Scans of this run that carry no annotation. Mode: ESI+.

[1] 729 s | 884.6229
(86.0972,15);(125.0002,9);(184.0737,100);(185.0772,3);(826.5732,17);(827.5773,6)

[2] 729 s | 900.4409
(86.0971,21);(125.0002,12);(184.0736,100);(185.0773,4);(900.4376,5)

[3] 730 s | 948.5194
(86.0971,20);(125.0002,12);(184.0737,100);(185.0774,6);(948.5232,7)

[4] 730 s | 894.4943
(86.0972,20);(91.9307,3);(125.0002,12);(184.0738,100);(185.0777,7);(894.4947,9)

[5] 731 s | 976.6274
(86.0971,17);(104.1076,2);(125.0001,11);(184.0737,100);(185.0773,4);(918.5770,23);(919.5803,8)

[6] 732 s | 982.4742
(86.0971,24);(125.0002,14);(184.0737,100);(185.0774,5);(982.4864,9)

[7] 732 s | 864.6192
(60.0816,2);(86.0971,17);(125.0001,9);(184.0736,100);(185.0773,3);(806.5703,17);(807.5737,4)

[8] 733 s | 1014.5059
(71.0737,3);(86.0971,20);(98.9847,2);(125.0001,13);(184.0736,100);(185.0770,6);(978.5332,3);(1014.5134,12)

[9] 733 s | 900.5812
(86.0971,20);(125.0002,12);(184.0736,100);(185.0772,5);(900.5872,5)

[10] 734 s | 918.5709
(86.0971,20);(125.0001,12);(184.0736,100);(185.0769,4);(918.5757,15)

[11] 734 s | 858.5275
(60.0817,3);(86.0971,20);(125.0002,12);(184.0737,100);(185.0772,8)

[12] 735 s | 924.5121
(71.0738,2);(86.0972,20);(125.0002,13);(184.0737,100);(185.0774,7)

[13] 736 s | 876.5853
(86.0972,18);(125.0002,10);(184.0737,100);(185.0775,3);(876.5894,12)

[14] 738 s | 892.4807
(86.0972,22);(91.9332,3);(125.0002,12);(184.0737,100);(185.0771,9)

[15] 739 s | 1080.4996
(86.0972,21);(98.9847,3);(104.1073,2);(125.0002,13);(184.0737,100);(185.0775,4);(1080.4982,22)

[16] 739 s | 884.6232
(86.0971,16);(125.0002,9);(184.0737,100);(185.0772,5);(826.5733,16);(827.5790,4)

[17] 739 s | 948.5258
(71.0736,2);(86.0971,20);(125.0001,12);(184.0736,100);(185.0774,5);(948.5319,10)

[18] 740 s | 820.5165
(60.0817,3);(71.0738,3);(86.0972,26);(125.0002,10);(162.9558,5);(184.0737,100);(185.0771,4);(761.4565,5)

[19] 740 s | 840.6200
(60.0816,3);(86.0971,17);(91.9324,2);(125.0001,9);(184.0736,100);(185.0774,3);(782.5704,17);(783.5712,6)

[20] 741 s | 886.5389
(86.0971,19);(91.9315,2);(104.1074,3);(125.0002,10);(184.0737,100);(185.0773,5);(828.5819,3);(886.5449,5)

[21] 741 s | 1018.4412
(71.0738,2);(86.0972,25);(98.9849,3);(104.1077,2);(125.0002,15);(184.0737,100);(185.0774,7)

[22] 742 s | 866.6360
(60.0816,3);(86.0971,19);(125.0002,10);(184.0736,100);(185.0773,4);(808.5856,14);(809.5892,5)

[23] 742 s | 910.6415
(86.0971,18);(125.0001,9);(184.0737,100);(185.0774,3);(852.5887,16);(853.5901,6)

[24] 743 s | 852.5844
(60.0816,3);(86.0971,18);(125.0002,9);(184.0737,100);(185.0777,2);(852.5889,10)

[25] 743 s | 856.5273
(60.0817,4);(86.0971,18);(125.0002,11);(184.0737,100);(185.0772,7);(784.5859,4);(785.5878,2)

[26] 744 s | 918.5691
(86.0971,20);(104.1078,2);(125.0001,11);(184.0737,100);(185.0772,5);(918.5798,10)

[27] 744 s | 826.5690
(60.0817,4);(86.0971,17);(125.0001,9);(184.0736,100);(185.0772,3);(826.5732,12)

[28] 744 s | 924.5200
(86.0971,19);(125.0002,12);(184.0736,100);(185.0773,6);(924.5255,13)

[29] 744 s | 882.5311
(86.0971,20);(125.0001,11);(184.0737,100);(185.0772,7);(808.5848,5);(809.5900,3);(882.5347,3)

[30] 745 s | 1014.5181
(86.0972,21);(98.9850,3);(125.0002,13);(184.0737,100);(185.0778,3);(1014.5253,14)

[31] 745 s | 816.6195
(60.0817,3);(86.0971,18);(125.0002,9);(184.0737,100);(185.0772,3);(758.5699,16);(759.5734,5)

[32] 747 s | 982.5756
(71.0735,2);(86.0972,17);(104.1074,3);(125.0002,12);(184.0737,100);(185.0777,6);(923.5159,2);(924.5240,10);(925.5265,4)

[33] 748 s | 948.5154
(86.0971,19);(125.0002,11);(184.0736,100);(185.0770,4);(948.5233,12)

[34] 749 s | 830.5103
(60.0817,4);(86.0971,21);(125.0002,10);(146.9819,3);(184.0737,100);(185.0773,5)

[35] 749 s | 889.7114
(86.0971,16);(104.1076,2);(125.0002,11);(184.0737,100);(185.0774,5);(629.5510,2);(758.5702,10);(759.5739,5)

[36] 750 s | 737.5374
(60.0817,2);(86.0971,15);(104.1075,4);(125.0001,7);(184.0737,100);(185.0773,3);(280.2637,2);(554.4705,13);(555.4750,3);(737.5342,5)

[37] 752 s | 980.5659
(86.0971,20);(91.9297,5);(98.9849,2);(104.1074,3);(125.0002,11);(184.0736,100);(185.0763,4);(922.5275,16);(923.5297,6)

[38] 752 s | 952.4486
(71.0736,2);(86.0971,22);(104.1074,2);(125.0002,13);(184.0737,100);(185.0774,6)

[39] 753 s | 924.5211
(86.0971,20);(125.0001,11);(184.0736,100);(185.0774,6);(924.5242,12)

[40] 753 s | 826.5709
(60.0817,3);(86.0971,18);(125.0001,10);(184.0736,100);(185.0770,3);(826.5742,9)

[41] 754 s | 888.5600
(86.0971,17);(125.0001,9);(184.0736,100);(185.0766,4);(758.5701,3);(830.5222,11);(831.5282,4)

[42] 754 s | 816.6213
(60.0816,3);(86.0971,15);(125.0002,8);(184.0737,100);(185.0774,3);(758.5701,17);(759.5744,6)

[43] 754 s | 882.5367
(86.0971,19);(125.0001,11);(184.0736,100);(185.0771,8);(882.5328,5)

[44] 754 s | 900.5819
(71.0737,3);(86.0972,25);(91.9322,3);(104.1075,2);(125.0001,11);(146.9820,7);(184.0737,100);(185.0772,5);(681.5395,4);(900.5882,12)

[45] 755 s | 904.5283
(86.0971,20);(125.0002,10);(184.0737,100);(185.0774,5)

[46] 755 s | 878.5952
(86.0971,18);(125.0002,11);(184.0736,100);(185.0773,6);(878.6000,8)

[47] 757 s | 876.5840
(86.0971,20);(125.0001,10);(184.0735,100);(185.0769,2);(876.5896,9)

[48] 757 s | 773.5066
(60.0817,4);(67.0550,2);(81.0706,2);(86.0971,17);(95.0862,2);(125.0001,11);(184.0737,100);(185.0772,4);(405.2775,2);(407.2738,3)

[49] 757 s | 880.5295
(86.0971,19);(125.0002,11);(184.0737,100);(185.0773,7);(880.5370,4)

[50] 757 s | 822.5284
(59.0612,2);(60.0816,4);(71.0737,3);(86.0971,28);(91.9304,3);(125.0002,11);(162.9559,5);(184.0737,100);(185.0771,8);(186.0778,3);(198.0889,3);(763.4686,4)

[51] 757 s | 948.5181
(71.0737,2);(86.0971,19);(125.0001,11);(184.0737,100);(185.0772,4)

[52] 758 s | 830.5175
(60.0816,4);(86.0971,20);(125.0002,11);(184.0736,100);(185.0768,3);(830.5234,11)

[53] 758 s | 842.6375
(60.0817,3);(86.0971,15);(125.0002,9);(184.0737,100);(185.0771,4);(784.5854,14);(785.5867,4)

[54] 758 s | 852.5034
(60.0816,3);(71.0738,2);(86.0971,23);(91.9303,2);(125.0002,10);(146.9820,15);(184.0737,100);(185.0773,4);(597.4858,5);(793.4283,2)

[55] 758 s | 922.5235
(86.0971,20);(125.0002,11);(146.9821,2);(184.0737,100);(185.0773,4);(922.5261,12)

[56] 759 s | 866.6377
(60.0816,3);(86.0971,18);(125.0001,10);(184.0736,100);(185.0775,4);(808.5853,13);(809.5895,5)

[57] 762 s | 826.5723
(60.0817,4);(86.0971,18);(125.0001,10);(184.0737,100);(185.0772,4);(768.5895,3);(826.5722,8)

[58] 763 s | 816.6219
(60.0817,3);(86.0972,15);(125.0002,7);(184.0737,100);(185.0771,3);(361.2739,3);(758.5710,16);(759.5750,5)

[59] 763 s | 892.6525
(86.0971,18);(125.0002,10);(184.0737,100);(185.0773,5);(834.6063,11);(835.6086,5)

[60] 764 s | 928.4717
(71.0738,2);(86.0972,22);(125.0002,12);(184.0737,100);(185.0773,6);(928.4722,11)

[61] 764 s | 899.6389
(67.0552,3);(71.0737,5);(81.0705,3);(86.0972,46);(91.9301,6);(95.0864,3);(125.0000,12);(146.9820,23);(184.0738,100);(185.0772,4);(311.2946,29);(649.5204,3);(680.5959,29);(681.5923,8);(832.5820,9);(840.5616,6);(899.6429,17)

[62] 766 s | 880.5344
(86.0971,20);(125.0002,11);(146.9820,4);(184.0737,100);(185.0772,5);(880.5370,5)

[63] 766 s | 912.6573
(86.0972,17);(125.0002,8);(184.0737,100);(185.0775,4);(854.6042,20);(855.6080,8)

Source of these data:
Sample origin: Homo sapiens
Instrument: Q-Exactive
Preparation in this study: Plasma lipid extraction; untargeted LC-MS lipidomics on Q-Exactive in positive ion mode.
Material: plasma
Method: positive mode LC-MS, Q-Exactive
Clinical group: early-stage lung cancer
Project: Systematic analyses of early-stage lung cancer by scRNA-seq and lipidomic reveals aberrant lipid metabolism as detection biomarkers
